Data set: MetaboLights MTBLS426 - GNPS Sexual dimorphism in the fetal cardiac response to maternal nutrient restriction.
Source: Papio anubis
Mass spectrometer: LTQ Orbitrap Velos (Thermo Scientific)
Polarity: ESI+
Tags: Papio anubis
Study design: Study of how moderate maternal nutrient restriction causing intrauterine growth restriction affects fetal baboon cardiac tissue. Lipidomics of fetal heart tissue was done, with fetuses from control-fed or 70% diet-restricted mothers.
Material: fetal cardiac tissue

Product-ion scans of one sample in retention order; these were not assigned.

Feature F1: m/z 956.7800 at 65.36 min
-----
938.962 / 52%
938.033 / 15%
921.853 / 97%
905.939 / 100%
903.912 / 46%
821.934 / 9%
807.820 / 6%
793.824 / 10%
779.808 / 9%
665.683 / 12%
649.744 / 8%
639.637 / 18%
627.695 / 8%
625.766 / 10%
623.645 / 9%
617.629 / 12%
615.631 / 10%
603.732 / 7%
601.667 / 11%
577.650 / 11%
576.643 / 6%
575.643 / 7%
-----

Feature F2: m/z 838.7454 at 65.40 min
-----
779.612 / 41%
778.606 / 4%
655.619 / 100%
654.614 / 16%
633.646 / 2%
615.627 / 2%
184.073 / 33%
146.982 / 14%
-----

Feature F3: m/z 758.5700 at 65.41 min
-----
741.781 / 19%
740.847 / 3%
625.679 / 8%
485.495 / 8%
439.490 / 6%
437.450 / 4%
411.448 / 57%
392.451 / 3%
313.327 / 10%
295.295 / 4%
184.063 / 100%
-----

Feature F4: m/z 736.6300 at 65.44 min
-----
719.750 / 81%
719.032 / 11%
701.724 / 15%
631.685 / 5%
603.659 / 100%
602.671 / 37%
601.687 / 7%
575.607 / 7%
574.660 / 3%
549.575 / 7%
548.602 / 3%
491.494 / 3%
490.520 / 2%
465.474 / 4%
463.485 / 5%
462.458 / 3%
439.448 / 36%
438.446 / 41%
437.453 / 47%
436.446 / 39%
435.435 / 16%
184.001 / 7%
-----

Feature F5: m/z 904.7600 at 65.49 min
-----
887.935 / 9%
886.830 / 67%
869.885 / 69%
853.825 / 68%
851.865 / 56%
811.820 / 14%
648.595 / 8%
647.592 / 11%
615.701 / 8%
613.606 / 75%
601.628 / 13%
597.595 / 7%
595.556 / 10%
587.600 / 34%
577.628 / 100%
576.682 / 8%
575.693 / 13%
573.660 / 8%
571.648 / 8%
555.469 / 7%
549.674 / 9%
529.583 / 7%
-----

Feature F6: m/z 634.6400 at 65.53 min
-----
617.386 / 3%
616.730 / 100%
615.753 / 66%
604.755 / 14%
603.790 / 10%
370.452 / 3%
284.306 / 2%
283.298 / 10%
282.303 / 9%
268.318 / 6%
266.262 / 14%
265.284 / 58%
264.319 / 53%
-----

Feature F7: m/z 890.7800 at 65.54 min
-----
873.963 / 26%
872.971 / 11%
871.798 / 4%
855.880 / 9%
831.690 / 16%
759.817 / 5%
619.650 / 66%
618.639 / 53%
617.604 / 16%
616.700 / 6%
603.643 / 63%
602.653 / 55%
601.663 / 16%
593.620 / 39%
592.608 / 32%
591.611 / 100%
590.602 / 81%
589.641 / 25%
577.640 / 51%
576.632 / 50%
575.631 / 26%
574.661 / 4%
-----

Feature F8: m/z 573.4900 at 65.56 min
-----
555.602 / 21%
517.601 / 100%
499.583 / 60%
489.536 / 6%
481.589 / 25%
475.528 / 10%
461.483 / 8%
405.475 / 8%
391.446 / 7%
339.352 / 8%
337.341 / 7%
319.301 / 26%
317.306 / 11%
313.317 / 6%
311.306 / 16%
291.320 / 7%
265.296 / 5%
263.228 / 17%
245.229 / 8%
237.219 / 13%
149.061 / 5%
135.106 / 6%
-----

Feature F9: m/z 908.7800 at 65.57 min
-----
890.907 / 18%
873.854 / 63%
873.021 / 9%
857.868 / 100%
857.018 / 16%
855.888 / 39%
839.847 / 7%
745.746 / 11%
731.728 / 12%
619.644 / 9%
618.604 / 8%
617.608 / 19%
616.639 / 13%
603.631 / 8%
601.599 / 7%
591.594 / 15%
590.574 / 12%
589.575 / 9%
577.610 / 14%
576.605 / 14%
575.603 / 15%
574.585 / 9%
-----

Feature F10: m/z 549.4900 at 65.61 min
-----
531.668 / 11%
475.526 / 18%
313.273 / 55%
312.299 / 12%
311.280 / 10%
293.266 / 13%
265.220 / 25%
239.291 / 66%
238.204 / 19%
237.181 / 100%
221.185 / 8%
219.204 / 28%
211.072 / 11%
177.021 / 7%
165.003 / 7%
163.138 / 6%
151.129 / 7%
149.061 / 15%
137.027 / 14%
135.007 / 20%
123.095 / 13%
121.014 / 12%
-----

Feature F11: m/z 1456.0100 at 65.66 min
-----
1438.353 / 35%
1437.308 / 12%
1357.512 / 9%
1204.129 / 7%
1173.902 / 9%
1026.003 / 7%
1020.027 / 11%
897.404 / 9%
895.649 / 8%
873.765 / 86%
857.781 / 100%
857.132 / 7%
855.655 / 23%
845.781 / 7%
839.745 / 15%
617.547 / 7%
603.740 / 47%
602.730 / 75%
601.669 / 67%
599.686 / 36%
583.523 / 7%
497.326 / 6%
-----

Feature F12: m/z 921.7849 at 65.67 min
-----
905.048 / 4%
903.960 / 100%
903.186 / 6%
862.869 / 4%
833.944 / 4%
790.880 / 7%
683.737 / 5%
665.674 / 35%
664.670 / 3%
647.697 / 7%
641.705 / 8%
639.670 / 22%
638.669 / 4%
637.677 / 5%
615.537 / 4%
609.653 / 4%
591.694 / 6%
589.674 / 10%
575.760 / 4%
552.694 / 6%
551.651 / 7%
313.272 / 4%
-----

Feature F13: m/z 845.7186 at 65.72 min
-----
827.870 / 19%
721.818 / 2%
617.654 / 3%
607.587 / 2%
589.625 / 100%
588.818 / 6%
561.545 / 3%
551.631 / 24%
505.505 / 9%
487.498 / 2%
277.215 / 4%
-----

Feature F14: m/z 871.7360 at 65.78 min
-----
853.883 / 35%
771.748 / 7%
633.726 / 5%
615.595 / 100%
597.620 / 4%
589.606 / 9%
587.616 / 3%
577.664 / 6%
559.571 / 14%
541.589 / 5%
531.532 / 2%
-----

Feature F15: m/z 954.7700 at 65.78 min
-----
936.982 / 27%
936.307 / 4%
919.915 / 19%
903.953 / 13%
901.931 / 14%
878.934 / 3%
861.951 / 4%
663.641 / 11%
647.735 / 2%
637.608 / 7%
577.668 / 100%
575.763 / 7%
339.340 / 2%
325.335 / 2%
307.244 / 3%
-----

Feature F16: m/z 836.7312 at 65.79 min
-----
836.729 / 12%
777.613 / 3%
653.603 / 11%
591.499 / 9%
565.481 / 16%
563.466 / 26%
549.487 / 27%
537.448 / 7%
521.455 / 6%
271.227 / 6%
253.216 / 5%
239.236 / 3%
237.220 / 3%
184.073 / 100%
146.980 / 2%
135.116 / 5%
125.000 / 3%
123.117 / 3%
121.101 / 4%
109.101 / 4%
97.101 / 3%
95.085 / 6%
-----

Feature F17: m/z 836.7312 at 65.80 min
-----
819.680 / 14%
777.712 / 7%
651.751 / 4%
593.667 / 3%
591.640 / 39%
577.672 / 5%
565.638 / 37%
563.602 / 100%
551.695 / 3%
549.622 / 43%
537.575 / 14%
535.594 / 2%
523.627 / 5%
521.565 / 8%
183.997 / 3%
-----

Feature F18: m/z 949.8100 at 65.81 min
-----
933.024 / 8%
931.972 / 100%
931.021 / 20%
914.957 / 7%
889.969 / 3%
880.980 / 3%
873.979 / 7%
861.943 / 5%
818.938 / 4%
692.842 / 3%
667.774 / 5%
666.714 / 7%
665.676 / 4%
617.656 / 7%
616.698 / 7%
604.798 / 4%
589.602 / 3%
580.698 / 8%
579.691 / 10%
578.735 / 9%
577.768 / 4%
313.366 / 4%
-----

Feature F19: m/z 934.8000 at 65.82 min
-----
916.962 / 34%
901.024 / 5%
899.959 / 52%
899.081 / 9%
883.962 / 100%
883.044 / 13%
881.966 / 32%
871.972 / 12%
771.837 / 12%
757.801 / 11%
756.844 / 6%
619.700 / 8%
618.743 / 8%
617.679 / 20%
616.659 / 14%
615.681 / 21%
603.674 / 12%
602.665 / 10%
601.681 / 9%
600.655 / 5%
589.748 / 10%
577.648 / 8%
-----

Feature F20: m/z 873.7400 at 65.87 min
-----
856.995 / 3%
855.931 / 27%
854.945 / 18%
773.816 / 2%
635.687 / 4%
634.713 / 7%
633.736 / 3%
617.666 / 51%
616.687 / 100%
615.724 / 36%
599.674 / 4%
598.703 / 4%
589.677 / 4%
588.663 / 5%
578.760 / 3%
561.645 / 7%
560.662 / 16%
559.637 / 8%
543.645 / 3%
542.638 / 5%
541.666 / 3%
524.617 / 3%
-----

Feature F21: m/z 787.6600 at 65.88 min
-----
770.849 / 36%
769.875 / 28%
769.079 / 2%
752.800 / 3%
600.691 / 6%
599.700 / 4%
531.569 / 5%
516.574 / 3%
515.582 / 3%
492.571 / 4%
491.580 / 4%
490.540 / 6%
489.541 / 7%
441.513 / 6%
440.513 / 5%
393.387 / 2%
392.389 / 3%
185.041 / 3%
184.048 / 100%
-----

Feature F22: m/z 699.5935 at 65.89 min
-----
681.698 / 37%
680.982 / 4%
447.352 / 2%
429.320 / 100%
411.423 / 2%
385.358 / 2%
375.266 / 15%
357.282 / 53%
269.270 / 6%
-----

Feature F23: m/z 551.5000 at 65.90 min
-----
495.247 / 14%
314.331 / 11%
313.317 / 12%
266.313 / 7%
240.255 / 9%
239.205 / 100%
238.215 / 12%
237.175 / 16%
221.196 / 13%
219.252 / 6%
211.133 / 6%
165.102 / 6%
151.118 / 7%
137.102 / 12%
135.044 / 4%
125.131 / 5%
123.109 / 10%
-----

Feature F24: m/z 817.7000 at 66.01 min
-----
799.856 / 27%
186.028 / 9%
185.013 / 29%
184.029 / 100%
-----

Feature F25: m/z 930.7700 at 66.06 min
-----
913.930 / 6%
912.989 / 32%
912.061 / 6%
895.865 / 27%
879.931 / 17%
877.939 / 15%
812.943 / 2%
795.847 / 3%
673.687 / 2%
639.666 / 20%
631.752 / 4%
623.629 / 5%
621.625 / 4%
613.734 / 10%
603.778 / 4%
577.664 / 100%
575.677 / 4%
557.607 / 2%
551.654 / 8%
549.616 / 3%
339.357 / 4%
283.239 / 3%
-----

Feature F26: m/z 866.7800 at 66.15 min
-----
849.900 / 14%
831.834 / 15%
621.643 / 33%
620.664 / 25%
613.607 / 50%
611.612 / 33%
595.665 / 42%
594.638 / 39%
593.624 / 100%
592.640 / 69%
591.676 / 23%
585.589 / 40%
577.702 / 11%
567.636 / 16%
566.699 / 17%
565.681 / 10%
551.626 / 80%
550.639 / 81%
549.600 / 29%
319.287 / 11%
293.278 / 15%
184.013 / 15%
-----

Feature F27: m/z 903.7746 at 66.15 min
-----
886.831 / 19%
885.881 / 51%
786.862 / 14%
772.836 / 23%
647.646 / 70%
629.752 / 11%
621.662 / 34%
619.650 / 18%
618.731 / 17%
606.732 / 23%
604.636 / 48%
603.637 / 31%
602.689 / 27%
601.670 / 20%
590.677 / 13%
589.706 / 15%
577.628 / 100%
576.626 / 20%
575.630 / 16%
550.659 / 28%
549.649 / 26%
309.245 / 35%
-----

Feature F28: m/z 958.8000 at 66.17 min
-----
940.930 / 38%
939.941 / 17%
923.874 / 81%
907.910 / 100%
905.862 / 48%
823.874 / 6%
795.806 / 9%
781.802 / 13%
667.659 / 15%
651.713 / 6%
641.647 / 21%
627.745 / 10%
625.636 / 8%
623.642 / 6%
617.650 / 6%
605.717 / 5%
604.683 / 5%
603.672 / 5%
601.618 / 6%
579.665 / 7%
578.735 / 7%
577.617 / 12%
-----

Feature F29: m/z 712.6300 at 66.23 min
-----
695.726 / 22%
694.747 / 8%
579.619 / 68%
578.653 / 40%
577.674 / 10%
551.584 / 72%
550.603 / 52%
549.598 / 13%
523.662 / 3%
467.478 / 9%
466.480 / 11%
465.519 / 3%
441.458 / 22%
440.426 / 28%
439.448 / 86%
438.456 / 100%
437.454 / 46%
413.410 / 20%
412.399 / 32%
411.424 / 14%
-----

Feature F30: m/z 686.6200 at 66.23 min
-----
664.678 / 2%
553.510 / 78%
552.507 / 29%
551.504 / 7%
466.968 / 2%
426.509 / 3%
413.353 / 87%
412.350 / 100%
411.347 / 40%
240.240 / 8%
239.237 / 7%
225.057 / 2%
197.992 / 2%
184.072 / 4%
149.040 / 2%
140.021 / 2%
99.080 / 3%
95.085 / 5%
-----
